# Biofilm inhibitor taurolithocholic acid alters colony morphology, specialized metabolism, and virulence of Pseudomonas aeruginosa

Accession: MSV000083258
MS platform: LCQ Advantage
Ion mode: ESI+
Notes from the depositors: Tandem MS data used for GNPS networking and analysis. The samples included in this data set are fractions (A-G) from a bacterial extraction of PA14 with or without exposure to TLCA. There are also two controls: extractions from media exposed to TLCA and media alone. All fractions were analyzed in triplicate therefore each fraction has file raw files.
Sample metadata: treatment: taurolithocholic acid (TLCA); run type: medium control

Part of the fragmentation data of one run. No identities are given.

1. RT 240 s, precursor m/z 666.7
325.8	7
406.4	29
529.9	8
532.1	56
602.9	100
604.0	35
610.0	9
652.2	36
655.6	25
666.7	22

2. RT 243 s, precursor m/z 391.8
112.5	5
148.9	74
166.7	40
259.4	6
260.4	43
278.6	100

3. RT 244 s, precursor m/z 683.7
237.2	8
312.4	9
354.8	14
358.5	38
372.8	10
428.7	100
459.9	7

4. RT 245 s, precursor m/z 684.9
354.8	10
357.8	4
358.6	16
359.5	9
428.8	100
429.8	30
444.7	4
460.5	8
461.5	4

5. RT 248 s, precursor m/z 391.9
112.5	6
148.9	68
166.6	30
259.0	4
260.4	46
278.6	100

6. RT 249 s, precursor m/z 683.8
284.6	9
298.5	5
354.9	17
358.3	47
372.5	8
428.7	100

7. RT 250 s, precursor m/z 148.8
72.7	5
112.6	2
116.1	1
120.6	2
129.7	2
130.6	7
147.1	1
148.8	100

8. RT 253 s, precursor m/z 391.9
148.9	64
166.7	31
259.4	5
260.4	44
278.6	100
279.7	4

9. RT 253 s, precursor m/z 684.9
298.6	4
354.8	9
357.9	4
358.6	18
359.5	8
428.8	100
429.8	41
666.6	6

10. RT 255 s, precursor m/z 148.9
101.6	3
104.8	2
106.9	2
116.7	2
117.5	2
129.8	5
130.5	5
134.5	2
138.7	2
148.9	100

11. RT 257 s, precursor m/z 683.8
238.2	5
284.5	4
354.7	16
358.4	52
372.7	8
428.8	100
444.6	11
459.9	5
683.9	4

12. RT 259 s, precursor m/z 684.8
354.8	11
357.1	5
358.4	21
359.4	6
428.7	100
429.8	26
666.6	5

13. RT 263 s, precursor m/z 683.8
268.2	5
298.6	5
354.8	12
358.3	43
428.7	100

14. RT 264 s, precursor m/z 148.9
72.4	3
85.7	2
90.8	2
107.8	1
108.8	2
116.6	2
130.2	4
130.9	7
131.6	2
148.9	100

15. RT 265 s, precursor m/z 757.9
266.8	8
282.7	4
297.2	5
298.4	100
312.6	8
358.4	27
414.8	8
428.7	34
502.7	51

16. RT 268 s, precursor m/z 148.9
72.6	2
83.0	2
104.8	4
115.8	2
116.6	4
121.9	6
129.6	2
130.7	2
134.7	2
148.8	100

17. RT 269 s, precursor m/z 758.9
266.8	12
297.7	14
298.5	98
299.5	25
312.5	11
358.2	20
428.8	44
429.7	13
502.7	100
503.7	18

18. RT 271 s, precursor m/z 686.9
354.8	8
356.9	7
358.0	9
359.6	14
360.5	17
428.8	37
429.8	49
430.8	100
431.8	29
685.0	16

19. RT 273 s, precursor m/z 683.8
354.8	11
358.3	45
372.3	6
428.7	100
446.3	4

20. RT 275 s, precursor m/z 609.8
238.5	7
284.7	17
298.5	16
354.8	100
370.6	5
372.4	9
386.4	12

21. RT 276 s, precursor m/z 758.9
282.1	7
282.7	9
298.5	100
299.6	19
312.6	11
358.4	25
414.9	8
428.8	41
502.7	91
503.7	15

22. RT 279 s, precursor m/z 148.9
79.9	1
104.7	2
105.7	1
116.6	4
122.0	1
130.6	4
131.7	2
133.9	2
134.7	2
148.8	100

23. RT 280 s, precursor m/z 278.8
148.8	56
166.6	88
204.5	100
206.8	17
231.5	8
233.8	17
246.7	10
260.0	23
261.0	28
278.9	57

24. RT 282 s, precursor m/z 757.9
266.8	6
280.8	7
282.4	6
298.4	100
354.9	10
358.4	25
414.8	11
428.8	24
502.7	50

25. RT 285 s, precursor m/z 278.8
148.8	65
150.7	6
165.1	8
166.6	63
204.6	92
222.9	12
231.1	10
246.9	8
260.5	31
278.9	100

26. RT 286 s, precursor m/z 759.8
298.5	100
299.5	57
358.6	17
428.8	26
429.8	29
430.7	11
502.7	43
503.7	84
504.7	22
741.5	13

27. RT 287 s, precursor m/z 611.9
284.7	15
298.7	15
354.8	100
355.8	59
356.7	89
371.9	14
373.0	13
387.2	15
593.6	17
611.9	12

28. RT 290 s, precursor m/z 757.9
266.5	6
282.6	8
297.6	12
298.4	100
312.5	7
354.8	9
358.4	32
414.7	6
428.7	34
502.7	50

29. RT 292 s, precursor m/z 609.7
238.5	6
284.6	12
298.4	14
354.8	100
370.5	5
372.4	4
386.4	9
576.6	5

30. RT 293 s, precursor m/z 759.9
298.5	100
299.5	44
300.5	18
358.6	18
359.5	12
428.8	37
429.8	32
502.7	59
503.7	63
504.7	21

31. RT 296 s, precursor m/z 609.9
238.4	7
284.6	14
298.6	11
354.8	100
370.7	7
372.1	8
386.5	10
576.6	6
592.7	4
609.7	8

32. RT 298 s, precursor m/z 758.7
266.7	10
280.7	6
297.8	10
298.5	100
312.4	10
354.8	7
358.4	20
428.7	53
502.7	81
503.6	6

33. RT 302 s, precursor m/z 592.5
308.5	14
386.0	52
435.9	20
444.5	17
464.7	29
465.5	100
479.4	29
530.0	25
537.7	16
582.4	20

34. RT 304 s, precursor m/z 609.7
238.5	6
284.6	19
298.5	19
354.7	100
370.6	7
372.2	8
386.2	11

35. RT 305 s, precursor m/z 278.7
148.9	68
166.6	40
196.2	11
202.9	12
204.5	100
222.6	14
231.7	12
260.7	54
264.0	11
278.7	54

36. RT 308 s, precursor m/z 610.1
238.5	8
284.6	11
298.6	8
354.8	100
370.7	8
372.3	6
386.5	9
576.6	6
609.8	20

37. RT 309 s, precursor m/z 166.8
104.7	3
119.9	11
120.9	6
134.5	5
138.6	9
147.8	5
148.7	37
149.7	2
165.1	6
166.8	100

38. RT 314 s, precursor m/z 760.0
298.5	100
299.5	37
300.5	21
359.7	12
428.7	26
429.8	25
430.8	16
502.7	37
503.7	41
504.6	30

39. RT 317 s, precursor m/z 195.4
57.6	17
88.8	20
125.7	18
132.6	28
134.8	41
152.9	18
166.9	23
176.7	100
177.9	42
178.7	19

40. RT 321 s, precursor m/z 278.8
148.8	50
166.7	100
203.7	20
204.6	96
220.8	11
245.3	7
250.6	11
260.5	27
263.7	17
279.0	32

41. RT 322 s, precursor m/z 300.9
170.6	20
224.6	23
228.6	13
268.7	15
273.1	20
281.9	16
282.7	100
283.7	15
286.0	29
300.8	68

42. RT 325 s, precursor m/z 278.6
148.8	24
166.6	38
202.7	6
204.5	100
214.7	6
242.4	7
249.6	9
260.1	36
260.7	7
263.2	15

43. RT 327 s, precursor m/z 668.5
491.0	34
508.6	32
620.8	100
622.3	43
629.4	36
659.8	15

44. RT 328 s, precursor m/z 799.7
394.5	33
412.6	18
550.0	30
591.8	70
737.8	29
738.9	40
739.7	100
759.8	26
761.1	32
771.0	19

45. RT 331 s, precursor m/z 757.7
266.8	12
282.5	8
298.5	100
312.2	5
344.5	6
354.8	6
358.3	22
414.6	8
428.7	29
502.7	51

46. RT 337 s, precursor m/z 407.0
148.9	65
166.6	62
257.1	25
260.6	34
276.7	65
278.7	53
337.4	28
366.6	29
388.8	49
407.0	100

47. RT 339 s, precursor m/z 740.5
452.8	39
556.1	46
622.6	23
638.9	25
664.4	33
678.1	31
681.6	39
695.9	52
718.1	100
724.7	60

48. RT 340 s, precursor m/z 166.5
83.8	6
106.8	6
108.6	8
120.0	15
120.8	10
122.9	5
138.8	19
148.7	51
149.8	6
166.9	100

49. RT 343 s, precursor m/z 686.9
354.9	9
356.8	12
358.3	10
359.4	14
360.5	9
428.8	48
429.8	41
430.8	100
431.8	20
686.6	7

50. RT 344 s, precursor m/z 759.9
298.0	24
298.6	100
299.5	53
300.5	28
428.8	41
429.7	39
430.7	21
502.8	55
503.8	80
504.7	46

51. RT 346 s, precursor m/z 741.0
392.6	42
531.7	30
581.6	13
703.3	11
717.8	22
723.2	17
740.6	100

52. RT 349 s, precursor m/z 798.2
512.1	55
515.5	28
516.5	73
589.9	8
643.2	53
675.7	26
721.9	9
737.6	100
750.8	41
780.2	82

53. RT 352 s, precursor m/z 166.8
79.8	2
83.7	3
119.8	7
120.8	4
124.6	3
138.9	7
148.0	3
148.8	33
149.6	5
166.8	100

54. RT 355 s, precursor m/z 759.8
298.5	100
299.5	60
300.6	25
358.4	23
428.7	26
429.7	34
430.7	17
502.8	43
503.8	98
504.7	18

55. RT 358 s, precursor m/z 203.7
168.7	21
185.7	14
186.6	100
203.9	11

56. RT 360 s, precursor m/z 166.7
83.7	9
104.9	3
106.8	5
110.8	5
119.8	10
120.8	4
138.4	6
148.8	35
149.7	4
166.8	100

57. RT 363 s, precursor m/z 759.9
298.6	100
299.6	61
300.5	27
358.5	22
428.7	31
429.8	42
502.7	40
503.7	76
504.7	18
741.5	22

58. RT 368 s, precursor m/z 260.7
135.9	6
187.1	6
196.7	7
212.9	6
213.6	5
224.6	20
232.9	7
241.4	6
242.7	86
260.9	100

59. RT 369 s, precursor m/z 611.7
285.6	10
298.6	11
354.8	94
355.8	100
357.0	10
371.7	16
386.5	14
387.4	19
577.6	19
593.8	16

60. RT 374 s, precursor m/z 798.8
338.6	48
426.4	27
441.9	57
458.0	29
553.4	29
653.1	24
669.3	45
737.6	32
738.4	100
769.0	90

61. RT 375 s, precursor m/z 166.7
83.6	5
106.7	5
119.8	8
120.9	3
138.9	11
148.7	31
149.8	9
163.0	3
164.9	3
166.9	100

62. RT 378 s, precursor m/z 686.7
354.7	9
355.8	4
356.8	10
358.4	11
359.6	6
360.5	11
428.8	40
429.8	31
430.8	100

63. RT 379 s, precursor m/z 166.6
83.7	7
110.9	3
119.9	11
120.9	8
130.7	2
137.8	3
138.8	7
148.7	16
149.7	3
166.9	100

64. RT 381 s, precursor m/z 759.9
298.5	100
299.6	58
300.6	20
359.5	18
428.8	28
429.8	33
430.8	15
502.8	39
503.8	72
504.7	25

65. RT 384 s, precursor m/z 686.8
354.8	7
356.8	7
358.5	12
359.4	11
360.5	12
428.8	36
429.8	38
430.7	100
431.8	9
668.6	5

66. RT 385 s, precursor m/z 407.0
164.8	100
252.8	44
254.3	54
278.5	71
299.1	43
338.3	35
359.5	77
361.9	50
388.8	87
406.9	88

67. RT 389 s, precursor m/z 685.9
354.8	14
355.9	9
356.8	11
358.5	22
359.5	20
360.4	24
428.8	87
429.8	100
430.8	73
446.6	5

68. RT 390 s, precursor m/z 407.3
128.3	33
164.8	22
166.7	23
257.9	23
275.9	29
278.5	60
361.8	20
388.8	53
390.2	41
407.0	100

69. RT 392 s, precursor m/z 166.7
83.7	5
106.7	7
119.8	6
120.7	4
124.8	4
138.8	7
148.7	24
152.4	4
164.9	3
166.9	100

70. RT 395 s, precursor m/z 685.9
299.4	5
354.7	9
355.9	12
358.6	22
359.5	16
360.5	15
428.8	70
429.8	100
430.8	50
445.5	6

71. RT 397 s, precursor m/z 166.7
108.9	3
120.0	3
120.8	3
124.8	3
139.0	3
147.4	3
148.8	26
149.6	3
165.1	13
166.9	100

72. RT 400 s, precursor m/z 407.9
164.9	73
169.5	46
278.7	40
294.7	51
324.5	39
328.4	40
375.8	81
389.1	100
392.5	38
406.2	40

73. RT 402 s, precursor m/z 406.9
181.8	62
215.2	51
276.2	50
288.8	44
310.5	100
346.7	42
360.4	65
388.8	71
398.5	46
406.9	78

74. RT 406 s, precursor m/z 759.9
298.5	100
299.6	33
300.5	17
358.5	16
428.7	23
429.7	25
430.8	15
502.7	25
503.7	57
504.7	19

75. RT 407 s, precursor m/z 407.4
278.7	100
280.2	74
282.5	64
289.0	68
321.9	97
331.3	89
341.2	44
374.7	79
375.6	62
389.7	83

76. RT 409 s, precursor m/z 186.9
85.8	7
101.7	9
154.2	7
159.9	6
167.9	7
168.7	100
169.7	26
172.6	6
186.9	49

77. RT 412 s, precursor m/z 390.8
112.7	5
148.9	100
166.7	50
259.8	5
260.5	19
278.6	82

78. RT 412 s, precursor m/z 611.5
299.7	11
354.7	86
355.8	100
370.6	13
371.8	16
372.8	10
373.6	13
386.9	18
577.7	13
593.6	23

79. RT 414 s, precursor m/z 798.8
355.4	91
441.6	79
555.0	71
570.2	80
590.6	82
724.5	58
738.8	100
751.9	79
785.0	58
798.6	89

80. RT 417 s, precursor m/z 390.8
148.9	100
166.6	51
260.3	23
278.6	76

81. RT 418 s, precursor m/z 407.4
148.9	100
166.8	40
264.0	38
276.2	59
278.0	93
278.8	73
294.4	66
350.5	33
389.7	39
397.4	50

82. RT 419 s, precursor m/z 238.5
162.7	12
166.7	8
179.7	7
191.9	6
192.9	9
205.6	13
210.3	32
219.8	20
220.6	100
223.7	6

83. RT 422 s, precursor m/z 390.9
148.8	100
166.7	45
260.4	21
277.9	4
278.7	74

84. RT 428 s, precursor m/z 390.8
148.8	100
166.6	57
260.3	26
278.6	91

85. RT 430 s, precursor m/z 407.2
166.6	64
176.7	60
277.1	60
278.7	47
334.3	60
347.6	83
370.7	52
378.5	65
389.8	56
407.0	100

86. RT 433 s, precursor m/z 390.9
112.5	7
148.9	100
166.0	4
166.7	52
260.4	20
278.0	5
278.7	79

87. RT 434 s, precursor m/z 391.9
112.5	5
148.9	80
166.6	35
258.6	6
259.7	8
260.4	46
277.8	5
278.6	100

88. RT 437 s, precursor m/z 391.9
112.4	6
148.9	84
166.6	34
259.6	13
260.4	53
277.9	5
278.7	100

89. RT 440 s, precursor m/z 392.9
148.8	84
149.8	65
166.7	36
167.7	15
168.7	13
260.7	30
261.6	45
278.7	57
279.7	100
280.8	19

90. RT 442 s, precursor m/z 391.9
112.6	6
148.9	85
166.7	31
260.4	75
278.6	100

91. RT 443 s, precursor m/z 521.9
297.6	5
333.6	5
350.4	8
351.3	12
394.9	10
395.6	53
408.9	6
409.6	100
521.7	5

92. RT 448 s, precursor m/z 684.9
354.8	12
358.5	16
359.5	14
428.7	100
429.8	32

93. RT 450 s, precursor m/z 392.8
112.6	7
148.9	89
149.9	33
166.7	38
167.7	16
259.7	6
260.5	23
261.4	48
278.7	56
279.7	100

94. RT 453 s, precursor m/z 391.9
112.4	6
148.9	82
166.6	38
260.3	44
278.6	100

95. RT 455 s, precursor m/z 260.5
120.9	13
121.8	13
137.0	17
173.8	23
196.6	12
213.3	15
213.9	22
232.9	23
242.7	100
245.6	23

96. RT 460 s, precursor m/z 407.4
148.9	56
166.6	100
182.5	43
260.2	58
278.6	58
294.5	70
303.8	53
321.7	51
388.6	40
389.6	53

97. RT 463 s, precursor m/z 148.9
85.9	1
86.5	1
104.9	1
106.9	3
108.9	1
120.8	2
130.7	2
131.7	3
134.8	2
148.9	100

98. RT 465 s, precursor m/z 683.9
284.6	6
298.6	6
354.7	13
358.4	44
428.7	100

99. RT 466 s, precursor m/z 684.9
354.9	14
355.8	6
358.5	22
359.5	11
428.8	100
429.8	35

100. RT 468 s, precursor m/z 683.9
354.7	13
358.1	24
358.7	9
427.9	5
428.7	100
444.6	6
666.2	4
